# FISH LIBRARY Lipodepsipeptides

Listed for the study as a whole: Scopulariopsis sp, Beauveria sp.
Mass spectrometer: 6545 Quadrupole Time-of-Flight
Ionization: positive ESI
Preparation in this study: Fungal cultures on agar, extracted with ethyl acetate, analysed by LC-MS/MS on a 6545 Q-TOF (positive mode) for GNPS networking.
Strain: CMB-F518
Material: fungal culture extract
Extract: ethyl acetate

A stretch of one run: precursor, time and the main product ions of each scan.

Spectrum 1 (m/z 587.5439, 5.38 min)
STRONG:
587.547
WEAK:
59.049,60.050,147.076,264.195,449.354,584.302,585.498

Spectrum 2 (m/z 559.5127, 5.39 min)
STRONG:
559.516
MEDIUM:
515.315
WEAK:
185.136,457.275,458.282,469.331,515.409,543.264

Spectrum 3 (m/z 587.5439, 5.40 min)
STRONG:
587.551
MEDIUM:
57.032
WEAK:
87.041,121.065,175.150,181.089,209.087,304.187,463.329,520.359,531.364,583.853,583.935

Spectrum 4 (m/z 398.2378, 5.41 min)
STRONG:
398.244
MEDIUM:
90.093,129.986,140.069,174.131,189.148,358.199,383.208
WEAK:
85.999,91.056,131.083,384.150,387.970,396.331

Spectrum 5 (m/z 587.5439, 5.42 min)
STRONG:
587.544
MEDIUM:
87.042
WEAK:
59.053,81.029,128.069,542.218,543.162,566.881

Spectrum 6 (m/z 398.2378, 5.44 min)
STRONG:
85.998,398.244
MEDIUM:
91.056,112.957,129.989,313.189
WEAK:
340.164,354.228

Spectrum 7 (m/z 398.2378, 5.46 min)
STRONG:
398.239
MEDIUM:
314.162,355.218
WEAK:
126.054,158.092,207.816,311.180,353.227,382.219,383.217

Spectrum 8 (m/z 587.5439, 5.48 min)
STRONG:
587.549
MEDIUM:
57.034
WEAK:
73.062,115.075,243.133,256.127,509.328,536.872,545.365,566.907,570.478,573.522

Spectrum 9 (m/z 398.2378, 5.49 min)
STRONG:
129.985,398.239
MEDIUM:
52.996
WEAK:
67.013,314.182,382.227

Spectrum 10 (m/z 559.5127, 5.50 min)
STRONG:
559.513
MEDIUM:
59.049,99.076,183.062,351.202,505.319
WEAK:
201.101,204.057,227.117,262.216,265.145,350.274,457.272,474.274,515.345,516.321,545.025

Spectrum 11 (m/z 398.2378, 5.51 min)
STRONG:
398.239
MEDIUM:
85.998,90.974,116.050,214.162,254.138
WEAK:
202.156,313.187,382.211,382.249,383.231

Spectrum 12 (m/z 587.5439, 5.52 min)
STRONG:
587.549
WEAK:
118.063,296.226,331.222,584.035

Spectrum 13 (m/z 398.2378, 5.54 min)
STRONG:
73.032,85.996,150.037,231.171,265.151,286.251,328.297,382.211,396.069
MEDIUM:
57.071

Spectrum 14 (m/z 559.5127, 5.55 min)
STRONG:
559.516
MEDIUM:
55.057,73.027,457.282,458.275,515.315
WEAK:
87.079,95.049,101.090,177.027,242.284,308.279,371.238,415.220,439.006,513.398,516.325,517.307

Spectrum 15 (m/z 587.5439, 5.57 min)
STRONG:
587.549
WEAK:
121.063,134.077,247.201,247.289,260.074,306.971,335.195,376.212,542.905,544.479,585.315,585.544

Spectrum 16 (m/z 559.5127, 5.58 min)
STRONG:
559.516
MEDIUM:
67.014,211.197,515.317
WEAK:
73.047,253.151,335.037,353.233,411.264,413.160,457.772,480.367,544.446

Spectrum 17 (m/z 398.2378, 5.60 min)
STRONG:
67.015,98.094,273.143,384.221
MEDIUM:
129.993,215.089,246.091,394.997,395.662
WEAK:
328.305

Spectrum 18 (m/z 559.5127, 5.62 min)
STRONG:
559.519
MEDIUM:
233.078,247.179,515.321
WEAK:
299.136,310.314,317.031,457.267,458.278,462.529,469.316,516.342

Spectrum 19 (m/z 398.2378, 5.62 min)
STRONG:
398.239
MEDIUM:
85.997,120.089,188.144,353.220
WEAK:
132.170,255.141,340.163

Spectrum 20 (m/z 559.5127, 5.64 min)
STRONG:
559.517
MEDIUM:
515.325,516.324
WEAK:
59.048,110.035,133.101,138.067,154.083,158.018,159.115,181.054,219.105,290.352,299.143,457.299,473.269,515.275,525.443

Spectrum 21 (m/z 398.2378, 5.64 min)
STRONG:
398.243
MEDIUM:
129.073,129.987,134.058,172.109
WEAK:
73.026,86.004,214.154,313.183,316.663,325.184,328.052

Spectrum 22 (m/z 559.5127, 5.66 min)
STRONG:
559.515
MEDIUM:
209.112,515.315
WEAK:
70.069,111.043,150.103,171.019,186.132,207.096,219.102,237.106,272.126,457.272,458.277,469.302,516.335,519.632,537.383

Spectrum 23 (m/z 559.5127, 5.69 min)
STRONG:
559.520
MEDIUM:
57.031,88.043,101.094,179.110,515.315,515.338
WEAK:
87.043,181.050,226.117,399.251,445.241,469.302,471.326,516.319,532.392,542.468,544.467

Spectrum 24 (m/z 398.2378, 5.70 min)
STRONG:
398.240
MEDIUM:
86.000
WEAK:
146.092,272.149,283.258,314.182,358.188

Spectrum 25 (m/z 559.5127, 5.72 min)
STRONG:
559.513
MEDIUM:
60.044,95.090,515.349
WEAK:
72.042,136.078,141.043,188.135,191.158,233.081,271.169,389.183,399.239,400.055,457.266,458.265,514.442,517.780

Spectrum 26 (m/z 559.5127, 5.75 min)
STRONG:
559.513
MEDIUM:
515.317
WEAK:
123.090,170.187,209.151,233.082,251.097,296.191,354.846,401.093,411.267,457.276,458.280,514.359,520.409

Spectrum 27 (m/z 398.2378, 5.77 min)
STRONG:
398.239
MEDIUM:
73.026,174.124
WEAK:
86.001,297.190,384.944,385.949

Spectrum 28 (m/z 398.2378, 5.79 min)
STRONG:
398.238
MEDIUM:
112.085,215.166
WEAK:
57.067,85.998,137.055,195.994,230.183,313.165,366.101,382.222,395.804,396.165

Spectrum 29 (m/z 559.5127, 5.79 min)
STRONG:
559.519
MEDIUM:
457.275,515.310
WEAK:
57.067,67.015,71.083,87.047,220.965,234.081,375.290,399.221,513.382,517.242,521.152

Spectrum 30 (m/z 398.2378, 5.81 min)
STRONG:
398.241
MEDIUM:
85.995,90.974,200.149,253.134,298.264
WEAK:
64.977,81.033,237.072,383.210

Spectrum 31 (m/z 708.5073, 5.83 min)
STRONG:
495.265,496.264,551.327
MEDIUM:
57.069,59.047,439.201,497.266,552.330,607.396,608.396
WEAK:
319.219,327.077,383.142,440.203,441.202,553.336,554.329,694.140

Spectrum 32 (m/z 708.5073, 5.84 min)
STRONG:
383.143,439.208,440.205,495.260,496.266,517.303,551.330,552.321,607.390
MEDIUM:
57.070,90.977,111.113,157.079,496.203,497.273,608.383,609.389,663.442

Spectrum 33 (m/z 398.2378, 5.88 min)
STRONG:
398.242
MEDIUM:
67.016,85.998,193.161
WEAK:
55.056,57.071,73.031,95.085,95.096,159.112,215.171,229.271,314.183,380.177

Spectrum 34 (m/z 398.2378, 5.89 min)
STRONG:
398.241
MEDIUM:
58.063,85.999,89.063,185.090,255.113,313.171,382.223
WEAK:
129.990

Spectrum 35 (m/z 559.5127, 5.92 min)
STRONG:
515.320,559.517
MEDIUM:
504.455
WEAK:
53.037,85.998,87.045,141.072,176.029,458.280,469.304,508.377,516.326,516.344,542.410

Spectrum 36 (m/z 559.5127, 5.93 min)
STRONG:
402.212,410.217,515.324
MEDIUM:
88.047,143.026,262.247,268.205,339.130,353.235,515.376,517.954,556.265
WEAK:
412.299,513.378,530.383

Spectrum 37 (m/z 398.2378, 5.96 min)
STRONG:
398.242
MEDIUM:
67.015,92.060,296.917,310.199
WEAK:
245.159,313.190

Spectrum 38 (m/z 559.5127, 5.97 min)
STRONG:
559.519
MEDIUM:
87.048,415.221,493.221,515.321
WEAK:
59.053,64.979,295.085,457.277,473.285,513.332,515.384,516.337,517.356,532.461,543.468

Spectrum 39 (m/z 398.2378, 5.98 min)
STRONG:
398.240
MEDIUM:
246.125,353.228
WEAK:
64.973,129.985,218.185,382.202

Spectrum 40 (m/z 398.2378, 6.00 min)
STRONG:
398.242
MEDIUM:
85.997
WEAK:
129.986,132.083,145.085,285.334,296.229,301.121,313.189,353.239,382.228,383.210

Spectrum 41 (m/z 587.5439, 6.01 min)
STRONG:
587.548
WEAK:
587.289,587.758,588.019

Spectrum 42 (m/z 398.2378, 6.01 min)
STRONG:
398.243
MEDIUM:
129.988,132.101,135.116,315.161
WEAK:
313.176,383.209,396.701

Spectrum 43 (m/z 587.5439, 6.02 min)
STRONG:
587.546
WEAK:
227.125

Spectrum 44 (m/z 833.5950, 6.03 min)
STRONG:
833.598
MEDIUM:
477.262
WEAK:
274.173,291.211,305.152,311.991,320.941,400.382,409.210,681.500,695.468,719.488,789.539,812.685,815.605,818.588,820.033,829.638

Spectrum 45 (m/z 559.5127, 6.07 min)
STRONG:
515.312,559.518
WEAK:
192.102,503.276,510.259,516.316,532.256

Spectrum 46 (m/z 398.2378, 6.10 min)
STRONG:
398.239
MEDIUM:
86.001
WEAK:
73.027,79.015,202.155,244.219,311.185,348.922

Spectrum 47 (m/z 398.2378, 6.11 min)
STRONG:
398.242
MEDIUM:
85.996,195.990
WEAK:
129.989,260.075,315.162,353.235

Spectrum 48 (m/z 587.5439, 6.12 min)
STRONG:
587.546
WEAK:
282.283

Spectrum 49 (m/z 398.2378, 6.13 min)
STRONG:
90.975,398.240
MEDIUM:
129.989,161.124,383.212
WEAK:
88.018,148.115,202.160,381.116,382.215

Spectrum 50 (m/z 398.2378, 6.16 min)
STRONG:
398.243
MEDIUM:
184.884,353.233,368.207
WEAK:
81.067,256.219,313.171,382.223,382.777

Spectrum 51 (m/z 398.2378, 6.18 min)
STRONG:
398.243
MEDIUM:
312.184,314.175
WEAK:
129.986,131.075,133.073,269.010,283.712,313.171,313.219,315.179,382.217,384.225

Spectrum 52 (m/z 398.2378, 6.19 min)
STRONG:
398.242
MEDIUM:
353.220
WEAK:
85.995,87.043,368.330

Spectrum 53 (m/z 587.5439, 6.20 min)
STRONG:
587.547
WEAK:
147.078

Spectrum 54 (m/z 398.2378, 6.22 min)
STRONG:
398.243
MEDIUM:
267.170
WEAK:
64.982,86.002,90.976,129.990,138.056,206.103,283.097,286.251,294.025,382.209

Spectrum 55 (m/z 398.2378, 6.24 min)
STRONG:
398.238
MEDIUM:
73.028,90.977,157.097,326.272
WEAK:
85.995,236.811,383.209

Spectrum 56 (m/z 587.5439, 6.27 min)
STRONG:
587.548
WEAK:
501.459

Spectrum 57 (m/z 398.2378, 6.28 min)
STRONG:
398.243
MEDIUM:
129.984
WEAK:
85.996,87.042,90.978,121.069,186.073,311.180,354.235,355.225

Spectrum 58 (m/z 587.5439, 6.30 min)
STRONG:
587.548
WEAK:
64.978,315.163,360.421,559.072

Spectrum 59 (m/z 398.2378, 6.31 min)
STRONG:
398.240
MEDIUM:
160.112
WEAK:
55.054,73.026,143.084,214.162,295.199,311.180,383.211,384.212

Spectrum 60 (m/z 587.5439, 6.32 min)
STRONG:
587.547
WEAK:
70.681

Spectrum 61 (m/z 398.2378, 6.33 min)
STRONG:
398.238
MEDIUM:
85.996,91.050,129.992
WEAK:
90.974,139.074,284.236,312.234,354.747,382.201

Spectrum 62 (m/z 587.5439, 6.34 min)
STRONG:
587.547
WEAK:
75.030,87.044,252.160,565.383,585.622,585.999

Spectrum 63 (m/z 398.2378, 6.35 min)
STRONG:
398.238
WEAK:
64.977,73.029,85.995,90.974,93.067,95.047,102.999,228.171,258.214,313.168,341.305,382.211,385.281

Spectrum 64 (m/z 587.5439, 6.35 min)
STRONG:
587.545
WEAK:
248.987,334.252,543.329,584.151

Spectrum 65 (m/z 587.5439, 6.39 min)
STRONG:
587.544
WEAK:
69.069,149.092,151.144,211.966,230.979,499.214

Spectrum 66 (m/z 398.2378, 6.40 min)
STRONG:
398.240
WEAK:
57.070,67.014,85.993,156.171,189.145,247.220,286.250,353.236,382.212

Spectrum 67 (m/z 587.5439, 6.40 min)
STRONG:
587.547
WEAK:
57.032,396.753,429.273,531.397

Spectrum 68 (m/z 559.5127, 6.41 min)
STRONG:
559.518
MEDIUM:
85.064,99.043,515.314,516.341
WEAK:
158.966,184.097,186.111,289.126,458.289,459.297,511.945,513.370,516.364,517.324,542.469,543.472,556.335

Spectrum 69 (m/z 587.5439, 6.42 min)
STRONG:
587.544
WEAK:
495.253,572.517,574.470,584.275

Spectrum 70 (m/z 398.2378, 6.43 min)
STRONG:
398.241
MEDIUM:
57.069
WEAK:
86.000,91.051,195.093,283.276,308.157,354.337

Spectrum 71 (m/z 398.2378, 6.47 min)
STRONG:
398.240
MEDIUM:
382.201
WEAK:
67.051,73.028,90.976,187.149,353.224

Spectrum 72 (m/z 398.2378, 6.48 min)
STRONG:
398.240
MEDIUM:
73.031
WEAK:
91.057,129.981,136.073,396.150

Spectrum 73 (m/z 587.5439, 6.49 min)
STRONG:
587.550
WEAK:
71.083,81.066,83.049,91.052,197.112,319.082

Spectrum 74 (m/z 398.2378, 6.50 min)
STRONG:
398.239
MEDIUM:
67.015,311.176,312.335
WEAK:
97.100,174.125,191.111,313.189,355.236
